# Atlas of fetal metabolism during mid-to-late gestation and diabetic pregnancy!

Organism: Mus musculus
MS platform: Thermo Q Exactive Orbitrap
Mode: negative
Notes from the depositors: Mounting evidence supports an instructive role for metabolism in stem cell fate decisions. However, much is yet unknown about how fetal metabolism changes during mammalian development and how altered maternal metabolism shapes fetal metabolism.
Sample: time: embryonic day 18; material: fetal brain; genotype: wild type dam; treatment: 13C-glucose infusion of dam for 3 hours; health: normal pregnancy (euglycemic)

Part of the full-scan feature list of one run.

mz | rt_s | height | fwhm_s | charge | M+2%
270.9856 | 541 | 5.7e4 | 25 | - | -
396.0818 | 541 | 5.3e4 | 15 | - | -
311.1681 | 541 | 5.2e4 | 28 | - | -
231.0266 | 541 | 4.5e4 | 19 | - | -
260.1245 | 541 | 4.3e4 | 12 | - | -
232.0212 | 541 | 4.3e4 | 16 | - | -
96.9627 | 541 | 4.0e4 | 19 | - | -
325.1836 | 541 | 2.8e4 | 41 | - | -
159.0286 | 541 | 2.7e4 | 12 | - | -
362.9953 | 544 | 1.9e5 | 19 | - | -
96.9428 | 544 | 1.9e5 | 22 | - | -
387.1166 | 544 | 1.6e5 | 19 | - | -
318.9881 | 544 | 1.6e5 | 19 | - | -
122.9055 | 544 | 1.4e5 | 19 | - | -
291.0117 | 544 | 1.4e5 | 12 | - | -
326.9879 | 544 | 1.3e5 | 16 | - | -
163.0236 | 544 | 1.2e5 | 25 | - | -
300.9778 | 544 | 1.2e5 | 19 | - | -
476.9834 | 544 | 1.2e5 | 12 | - | -
234.9129 | 544 | 1.1e5 | 19 | - | -
263.0379 | 544 | 1.1e5 | 25 | - | -
194.9354 | 544 | 1.1e5 | 9 | - | -
175.9455 | 544 | 1.1e5 | 16 | - | -
96.9715 | 544 | 1.1e5 | 22 | - | -
420.0206 | 544 | 9.8e4 | 12 | - | -
439.0847 | 544 | 9.2e4 | 16 | - | -
523.9971 | 544 | 9.1e4 | 25 | - | -
176.9423 | 544 | 8.0e4 | 12 | - | -
235.0128 | 544 | 7.9e4 | 25 | - | -
219.0351 | 544 | 7.7e4 | 25 | - | -
335.1006 | 544 | 7.6e4 | 19 | - | -
125.0230 | 544 | 7.5e4 | 22 | - | -
96.9575 | 544 | 7.1e4 | 31 | - | -
336.9992 | 544 | 6.7e4 | 16 | - | -
431.0356 | 544 | 6.3e4 | 19 | - | -
225.0607 | 544 | 6.3e4 | 19 | - | -
268.9829 | 544 | 6.2e4 | 12 | - | -
287.9943 | 544 | 5.7e4 | 15 | - | -
137.0326 | 544 | 5.6e4 | 55 | - | -
133.0006 | 544 | 5.3e4 | 25 | - | -
357.9346 | 544 | 5.2e4 | 19 | - | -
377.9210 | 544 | 5.2e4 | 15 | - | -
96.9815 | 544 | 5.0e4 | 25 | - | -
206.0659 | 544 | 4.9e4 | 19 | - | -
379.9286 | 544 | 4.8e4 | 15 | - | -
141.0178 | 544 | 4.8e4 | 31 | - | -
601.1372 | 544 | 4.8e4 | 16 | - | -
245.0272 | 544 | 4.2e4 | 25 | - | -
361.9990 | 544 | 4.2e4 | 15 | - | -
177.0395 | 544 | 3.7e4 | 25 | - | -
272.9234 | 547 | 1.9e5 | 15 | - | -
179.0468 | 547 | 1.9e5 | 22 | - | -
158.9240 | 547 | 1.5e5 | 15 | - | -
179.0484 | 547 | 1.4e5 | 19 | - | -
203.0663 | 547 | 1.4e5 | 19 | - | -
201.0370 | 547 | 1.4e5 | 28 | - | -
134.0566 | 547 | 1.3e5 | 25 | - | -
360.0091 | 547 | 1.3e5 | 25 | - | -
398.9546 | 547 | 1.3e5 | 15 | - | -
98.9724 | 547 | 1.2e5 | 22 | - | -
433.9416 | 547 | 1.2e5 | 15 | - | -
261.0374 | 547 | 1.1e5 | 16 | - | -
455.9238 | 547 | 1.1e5 | 19 | - | -
179.0826 | 547 | 1.1e5 | 12 | - | -
135.9437 | 547 | 9.3e4 | 28 | - | -
178.9390 | 547 | 8.6e4 | 15 | - | -
179.0660 | 547 | 8.6e4 | 19 | - | -
416.9653 | 547 | 7.8e4 | 22 | - | -
256.9095 | 547 | 7.8e4 | 19 | - | -
135.0605 | 547 | 7.6e4 | 19 | - | -
179.0219 | 547 | 7.6e4 | 16 | - | -
133.0245 | 547 | 7.6e4 | 16 | - | -
479.0776 | 547 | 6.5e4 | 12 | - | -
221.9835 | 547 | 5.6e4 | 15 | - | -
382.9948 | 547 | 5.2e4 | 12 | - | -
137.9391 | 547 | 3.9e4 | 28 | - | -
219.0479 | 547 | 3.4e4 | 28 | - | -
314.8794 | 550 | 1.9e5 | 22 | - | -
307.0066 | 550 | 1.8e5 | 22 | - | -
276.0244 | 550 | 1.8e5 | 12 | - | -
396.9908 | 550 | 1.7e5 | 22 | - | -
96.9587 | 550 | 1.7e5 | 22 | - | -
194.9364 | 550 | 1.6e5 | 19 | - | -
288.9962 | 550 | 1.6e5 | 25 | - | -
133.9747 | 550 | 1.6e5 | 22 | - | -
454.9755 | 550 | 1.5e5 | 19 | - | -
308.0570 | 550 | 1.5e5 | 31 | - | -
132.9915 | 550 | 1.2e5 | 22 | - | -
255.9122 | 550 | 1.2e5 | 19 | - | -
363.0188 | 550 | 1.1e5 | 19 | - | -
96.9943 | 550 | 9.0e4 | 28 | - | -
294.9270 | 550 | 9.0e4 | 16 | - | -
134.9777 | 550 | 8.6e4 | 19 | - | -
194.9763 | 550 | 8.5e4 | 22 | - | -
336.8704 | 550 | 7.9e4 | 12 | - | -
225.9842 | 550 | 7.0e4 | 19 | - | -
531.9181 | 550 | 6.2e4 | 16 | - | -
72.9916 | 550 | 5.8e4 | 19 | - | -
256.9169 | 550 | 5.7e4 | 12 | - | -
280.0126 | 550 | 5.1e4 | 25 | - | -
232.9016 | 550 | 3.4e4 | 25 | - | -
309.9946 | 550 | 3.2e4 | 12 | - | -
350.9007 | 550 | 3.0e4 | 19 | - | -
196.8937 | 554 | 1.5e5 | 25 | - | -
266.9672 | 554 | 1.3e5 | 19 | - | -
231.9938 | 554 | 1.1e5 | 22 | - | -
349.0210 | 554 | 1.0e5 | 22 | - | -
543.0287 | 554 | 9.7e4 | 16 | - | -
274.0249 | 554 | 8.5e4 | 12 | - | -
171.9996 | 554 | 7.3e4 | 19 | - | -
232.9972 | 554 | 6.3e4 | 16 | - | -
414.8449 | 554 | 6.2e4 | 16 | - | -
198.9168 | 554 | 6.1e4 | 28 | - | -
432.8553 | 554 | 5.8e4 | 16 | - | -
315.9570 | 554 | 5.8e4 | 16 | - | -
72.0158 | 554 | 5.7e4 | 19 | - | -
412.8686 | 554 | 5.6e4 | 19 | - | -
394.8452 | 554 | 5.0e4 | 16 | - | -
512.8216 | 554 | 4.9e4 | 13 | - | -
194.9729 | 554 | 4.7e4 | 22 | - | -
738.9819 | 554 | 4.2e4 | 12 | - | -
350.0246 | 554 | 4.1e4 | 19 | - | -
261.0069 | 554 | 4.0e4 | 16 | - | -
399.0400 | 554 | 3.1e4 | 16 | - | -
304.9909 | 557 | 1.8e5 | 26 | - | -
118.0123 | 557 | 1.3e5 | 22 | - | -
292.0426 | 557 | 1.1e5 | 19 | - | -
132.9938 | 557 | 1.1e5 | 22 | - | -
133.0507 | 557 | 1.0e5 | 249 | - | -
133.0227 | 557 | 9.0e4 | 22 | - | -
293.0460 | 557 | 7.3e4 | 16 | - | -
390.0191 | 557 | 7.2e4 | 16 | - | -
134.0349 | 557 | 6.9e4 | 28 | - | -
236.9873 | 557 | 6.1e4 | 38 | - | -
314.9647 | 557 | 5.7e4 | 26 | - | -
252.9725 | 557 | 5.6e4 | 16 | - | -
391.0224 | 557 | 4.1e4 | 13 | - | -
510.8596 | 557 | 3.8e4 | 16 | - | -
434.8633 | 557 | 3.7e4 | 19 | - | -
406.0334 | 557 | 3.7e4 | 22 | - | -
454.8377 | 557 | 3.4e4 | 16 | - | -
276.8946 | 557 | 2.9e4 | 16 | - | -
412.9558 | 557 | 2.4e4 | 13 | - | -
319.0432 | 560 | 1.7e5 | 19 | 1 | 19
133.0354 | 560 | 8.3e4 | 16 | - | -
133.0318 | 560 | 7.3e4 | 22 | - | -
417.0199 | 560 | 6.9e4 | 16 | - | -
336.8864 | 560 | 6.9e4 | 22 | - | -
377.0120 | 560 | 6.5e4 | 16 | - | -
378.9807 | 560 | 3.8e4 | 13 | - | -
216.9150 | 560 | 3.3e4 | 13 | - | -
348.0250 | 560 | 3.3e4 | 13 | - | -
497.0541 | 560 | 3.1e4 | 13 | - | -
535.0358 | 563 | 8.9e4 | 19 | - | -
135.0696 | 563 | 5.4e4 | 58 | - | -
135.0339 | 563 | 3.7e4 | 33 | - | -
763.1899 | 563 | 3.7e4 | 19 | - | -
207.0924 | 563 | 2.7e4 | 27 | - | -
144.0653 | 563 | 1.9e4 | 30 | - | -
415.0359 | 566 | 9.0e4 | 20 | - | -
118.9502 | 566 | 8.3e4 | 173 | - | -
346.9471 | 566 | 6.5e4 | 29 | - | -
423.0214 | 566 | 5.5e4 | 16 | - | -
390.9538 | 566 | 4.8e4 | 39 | - | -
685.0057 | 566 | 4.6e4 | 16 | - | -
663.0233 | 566 | 4.2e4 | 16 | - | -
152.9258 | 566 | 4.1e4 | 170 | - | -
328.9365 | 566 | 4.0e4 | 26 | - | -
136.9608 | 566 | 3.7e4 | 179 | - | -
96.9436 | 566 | 3.4e4 | 40 | - | -
304.9815 | 566 | 3.3e4 | 23 | - | -
411.9947 | 566 | 3.0e4 | 13 | - | -
379.0181 | 566 | 2.8e4 | 16 | - | -
184.9874 | 566 | 2.3e4 | 20 | - | -
180.9512 | 566 | 2.3e4 | 163 | - | -
182.9486 | 566 | 2.2e4 | 121 | - | -
282.0198 | 570 | 1.9e5 | 20 | 2 | -
289.1149 | 570 | 1.6e5 | 20 | 1 | 14
182.9374 | 570 | 9.6e4 | 39 | - | -
196.0118 | 570 | 9.0e4 | 16 | - | -
134.9867 | 570 | 5.6e4 | 70 | - | -
587.0290 | 570 | 5.0e4 | 17 | - | -
283.5248 | 570 | 4.6e4 | 17 | - | -
206.9345 | 570 | 2.9e4 | 45 | - | -
310.9878 | 570 | 2.5e4 | 30 | - | -
364.9574 | 570 | 2.4e4 | 17 | - | -
206.9812 | 570 | 2.4e4 | 23 | - | -
242.0334 | 570 | 2.3e4 | 20 | - | -
152.9850 | 573 | 1.8e5 | 23 | - | -
723.9097 | 573 | 8.0e4 | 20 | 1 | -
135.0113 | 573 | 5.7e4 | 58 | - | -
293.9687 | 573 | 5.0e4 | 20 | - | -
547.0028 | 573 | 4.3e4 | 13 | 2 | -
178.9022 | 573 | 3.1e4 | 59 | - | -
701.9408 | 573 | 2.8e4 | 17 | - | -
312.4634 | 573 | 2.7e4 | 36 | - | -
79.9556 | 573 | 2.3e4 | 23 | - | -
522.9530 | 573 | 2.3e4 | 20 | - | -
745.8933 | 573 | 1.9e4 | 20 | - | -
134.0459 | 576 | 1.5e5 | 56 | 1 | -
252.4901 | 576 | 1.3e5 | 23 | 2 | -
427.0251 | 576 | 1.1e5 | 27 | 1 | -
543.9332 | 576 | 9.9e4 | 27 | - | -
565.9598 | 576 | 8.5e4 | 17 | 2 | -
549.9373 | 576 | 8.2e4 | 30 | 1 | -
284.9778 | 576 | 8.0e4 | 17 | 2 | -
276.9802 | 576 | 7.7e4 | 27 | - | -
465.4751 | 576 | 7.6e4 | 14 | - | -
570.9623 | 576 | 6.8e4 | 27 | 1 | -
528.4581 | 576 | 6.4e4 | 17 | - | -
425.0798 | 576 | 5.6e4 | 23 | - | -
647.9150 | 576 | 5.5e4 | 27 | - | -
609.0863 | 576 | 4.8e4 | 17 | - | -
135.0443 | 576 | 4.7e4 | 17 | - | -
182.9961 | 576 | 4.6e4 | 54 | - | -
323.0278 | 576 | 4.6e4 | 17 | - | -
641.9107 | 576 | 4.1e4 | 23 | - | -
511.0034 | 576 | 4.1e4 | 20 | - | -
449.0325 | 576 | 3.9e4 | 17 | - | -
424.9763 | 576 | 3.7e4 | 20 | - | -
442.9738 | 576 | 3.7e4 | 17 | - | -
542.9268 | 576 | 3.2e4 | 14 | - | -
392.9025 | 576 | 3.0e4 | 20 | - | -
388.9649 | 576 | 2.5e4 | 36 | - | -
264.9797 | 576 | 2.1e4 | 13 | - | -
126.4977 | 576 | 2.1e4 | 20 | - | -
126.0019 | 576 | 2.0e4 | 20 | - | -
480.9711 | 580 | 1.1e5 | 17 | - | -
338.9880 | 580 | 9.3e4 | 20 | - | -
545.9668 | 580 | 8.0e4 | 27 | 1 | -
576.9474 | 580 | 6.5e4 | 20 | 2 | -
536.0678 | 580 | 6.3e4 | 17 | - | -
524.9606 | 580 | 4.8e4 | 17 | - | -
505.6838 | 580 | 4.6e4 | 20 | 3 | -
415.0751 | 580 | 3.7e4 | 13 | - | -
271.9994 | 580 | 3.1e4 | 13 | - | -
583.9643 | 580 | 3.1e4 | 23 | - | -
535.9454 | 580 | 3.0e4 | 16 | - | -
587.9360 | 580 | 2.9e4 | 17 | - | -
781.4569 | 580 | 2.9e4 | 13 | - | -
200.9928 | 580 | 2.8e4 | 23 | - | -
460.0264 | 580 | 2.7e4 | 13 | - | -
538.9475 | 580 | 2.5e4 | 16 | - | -
308.9778 | 580 | 2.1e4 | 13 | - | -
182.9448 | 580 | 2.1e4 | 33 | - | -
565.9151 | 580 | 2.0e4 | 20 | - | -
317.0984 | 583 | 8.3e4 | 16 | - | -
175.0349 | 583 | 6.7e4 | 16 | - | -
467.0435 | 583 | 5.0e4 | 16 | - | -
416.9653 | 583 | 4.7e4 | 13 | - | -
787.9875 | 583 | 3.4e4 | 13 | - | -
259.0116 | 583 | 2.4e4 | 26 | - | -
577.9466 | 583 | 2.2e4 | 13 | - | -
282.9619 | 583 | 1.9e4 | 29 | - | -
237.0910 | 583 | 1.3e4 | 170 | - | -
545.1014 | 586 | 1.4e5 | 16 | - | -
262.0321 | 586 | 1.4e5 | 20 | - | -
742.0671 | 586 | 7.9e4 | 16 | 1 | -
254.9906 | 586 | 7.2e4 | 17 | - | -
519.0507 | 586 | 5.5e4 | 13 | - | -
766.0169 | 586 | 5.4e4 | 17 | - | -
230.9959 | 586 | 4.7e4 | 23 | - | -
339.0352 | 586 | 4.5e4 | 36 | - | -
262.9625 | 586 | 4.4e4 | 16 | - | -
263.0351 | 586 | 4.3e4 | 16 | - | -
296.0073 | 586 | 3.5e4 | 65 | - | -
336.9994 | 586 | 3.4e4 | 13 | - | -
378.9806 | 586 | 3.4e4 | 20 | - | -
393.0069 | 586 | 3.4e4 | 13 | - | -
160.9608 | 586 | 2.7e4 | 13 | - | -
264.0386 | 586 | 2.7e4 | 16 | - | -
260.1246 | 586 | 2.6e4 | 19 | - | -
282.0284 | 586 | 2.5e4 | 23 | - | -
748.0544 | 586 | 2.1e4 | 17 | - | -
230.9855 | 586 | 1.4e4 | 167 | - | -
551.9372 | 586 | 1.2e4 | 16 | - | -
500.0818 | 590 | 1.8e5 | 16 | 1 | -
182.9886 | 590 | 9.3e4 | 30 | - | -
569.1320 | 590 | 6.1e4 | 16 | - | -
566.1220 | 590 | 5.6e4 | 16 | 1 | -
94.9916 | 590 | 4.1e4 | 30 | - | -
263.0414 | 590 | 3.5e4 | 43 | - | -
182.9740 | 590 | 2.7e4 | 39 | - | -
373.0994 | 590 | 2.7e4 | 13 | - | -
281.0036 | 590 | 2.6e4 | 29 | - | -
341.1084 | 590 | 2.5e4 | 23 | - | -
259.0664 | 590 | 2.3e4 | 13 | - | -
302.0641 | 590 | 2.1e4 | 36 | - | -
407.0529 | 590 | 1.9e4 | 16 | - | -
200.0023 | 590 | 1.7e4 | 287 | - | -
349.0529 | 590 | 1.6e4 | 23 | - | -
511.1039 | 593 | 1.8e5 | 19 | 1 | -
303.2270 | 593 | 8.8e4 | 16 | - | -
182.8991 | 593 | 8.8e4 | 40 | - | -
303.0973 | 593 | 8.7e4 | 23 | - | -
415.5198 | 593 | 7.9e4 | 16 | 2 | -
182.9550 | 593 | 7.8e4 | 173 | - | -
810.0783 | 593 | 7.2e4 | 16 | - | -
832.0506 | 593 | 7.1e4 | 16 | 1 | -
479.0366 | 593 | 6.4e4 | 19 | - | -
303.0305 | 593 | 6.1e4 | 19 | - | -
205.0342 | 593 | 4.9e4 | 26 | - | -
274.1405 | 593 | 4.1e4 | 16 | - | -
585.0940 | 593 | 2.8e4 | 13 | - | -
426.5116 | 593 | 2.7e4 | 13 | - | -
406.1823 | 593 | 2.7e4 | 13 | - | -
303.1164 | 593 | 2.6e4 | 20 | - | -
285.1237 | 593 | 2.4e4 | 20 | - | -
303.0443 | 593 | 2.1e4 | 23 | - | -
464.5082 | 593 | 1.9e4 | 16 | - | -
137.0263 | 593 | 1.6e4 | 54 | - | -
443.0155 | 596 | 1.7e5 | 23 | 1 | 21
495.1094 | 596 | 1.5e5 | 23 | 1 | -
629.1563 | 596 | 1.4e5 | 16 | - | -
183.0297 | 596 | 1.0e5 | 65 | - | -
492.0852 | 596 | 1.0e5 | 19 | 1 | -
545.1486 | 596 | 1.0e5 | 16 | - | -
513.1206 | 596 | 7.5e4 | 19 | - | -
194.9049 | 596 | 7.1e4 | 29 | - | -
475.0856 | 596 | 6.6e4 | 19 | - | -
130.5331 | 596 | 6.5e4 | 19 | - | -
200.0554 | 596 | 6.3e4 | 19 | - | -
444.1015 | 596 | 5.9e4 | 19 | - | -
121.5182 | 596 | 5.8e4 | 19 | - | -
96.0077 | 596 | 5.6e4 | 46 | - | -
705.1497 | 596 | 5.6e4 | 13 | - | -
75.7708 | 596 | 5.4e4 | 23 | - | -
108.0365 | 596 | 5.2e4 | 16 | - | -
727.1329 | 596 | 4.9e4 | 16 | - | -
244.0455 | 596 | 4.9e4 | 16 | - | -
129.0418 | 596 | 4.4e4 | 16 | - | -
459.0649 | 596 | 4.3e4 | 16 | - | -
408.0890 | 596 | 3.4e4 | 16 | - | -
156.0290 | 596 | 3.0e4 | 16 | - | -
184.9346 | 596 | 3.0e4 | 19 | - | -
316.0335 | 596 | 2.8e4 | 23 | - | -
423.0286 | 596 | 2.7e4 | 20 | - | -
155.0444 | 596 | 2.6e4 | 23 | - | -
226.0349 | 596 | 2.6e4 | 16 | - | -
485.0336 | 596 | 2.5e4 | 16 | - | -
615.2581 | 596 | 2.4e4 | 16 | - | -
651.1373 | 596 | 2.2e4 | 13 | - | -
156.0654 | 596 | 2.0e4 | 60 | - | -
275.0880 | 596 | 1.4e4 | 13 | - | -
505.0757 | 596 | 1.1e4 | 16 | - | -
423.0416 | 600 | 1.5e5 | 20 | 1 | -
302.9432 | 600 | 1.4e5 | 23 | 1 | -
325.0524 | 600 | 8.5e4 | 20 | - | -
303.2179 | 600 | 7.2e4 | 23 | - | -
347.0466 | 600 | 7.0e4 | 23 | - | -
341.0295 | 600 | 6.1e4 | 20 | - | -
187.9945 | 600 | 5.8e4 | 36 | - | -
706.1011 | 600 | 5.6e4 | 13 | - | -
341.0384 | 600 | 4.4e4 | 20 | - | -
303.0124 | 600 | 4.1e4 | 23 | - | -
514.1698 | 600 | 3.7e4 | 20 | - | -
381.0602 | 600 | 3.3e4 | 23 | - | -
443.0970 | 600 | 2.9e4 | 23 | - | -
521.0197 | 600 | 2.8e4 | 16 | - | -
118.9973 | 600 | 2.6e4 | 83 | - | -
365.0446 | 600 | 2.2e4 | 16 | - | -
284.9461 | 600 | 2.0e4 | 23 | - | -
303.1486 | 600 | 1.9e4 | 19 | - | -
158.1257 | 600 | 1.3e4 | 408 | - | -
161.9926 | 600 | 1.2e4 | 113 | - | -
303.0211 | 603 | 9.2e4 | 23 | - | -
288.0830 | 603 | 7.3e4 | 23 | 1 | -
593.1572 | 603 | 5.9e4 | 16 | - | -
201.1349 | 603 | 5.4e4 | 19 | - | -
499.9867 | 603 | 1.9e4 | 13 | - | -
393.0786 | 603 | 1.9e4 | 23 | - | -
149.0078 | 603 | 1.7e4 | 13 | - | -
144.0289 | 603 | 1.7e4 | 19 | - | -
441.9899 | 603 | 1.5e4 | 16 | - | -
168.9800 | 606 | 7.7e4 | 20 | - | -
423.9923 | 606 | 2.8e4 | 23 | - | -
387.0444 | 606 | 2.6e4 | 16 | - | -
195.0070 | 606 | 2.2e4 | 13 | - | -
123.9008 | 606 | 1.7e4 | 136 | - | -
119.0336 | 606 | 1.5e4 | 425 | - | -
259.9700 | 606 | 1.2e4 | 26 | - | -
226.9533 | 606 | 1.1e4 | 23 | - | -
271.0567 | 609 | 1.1e5 | 23 | 1 | -
380.0143 | 609 | 4.5e4 | 30 | 1 | -
338.0655 | 609 | 2.6e4 | 20 | - | -
185.0292 | 609 | 1.6e4 | 27 | - | -
172.0241 | 609 | 1.1e4 | 30 | - | -
297.1527 | 609 | 9.1e3 | 24 | - | -
182.9349 | 612 | 1.1e5 | 49 | - | -
744.0827 | 612 | 8.6e4 | 20 | 1 | -
182.9874 | 612 | 8.3e4 | 20 | - | -
371.5374 | 612 | 6.1e4 | 20 | - | -
313.0037 | 612 | 3.8e4 | 57 | - | -
184.9320 | 612 | 3.3e4 | 79 | - | -
356.3867 | 612 | 3.0e4 | 20 | - | -
182.9966 | 612 | 2.6e4 | 85 | - | -
94.9546 | 612 | 2.1e4 | 100 | - | -
319.0777 | 612 | 1.5e4 | 17 | - | -
122.0316 | 612 | 1.3e4 | 279 | - | -
304.0608 | 612 | 1.1e4 | 13 | - | -
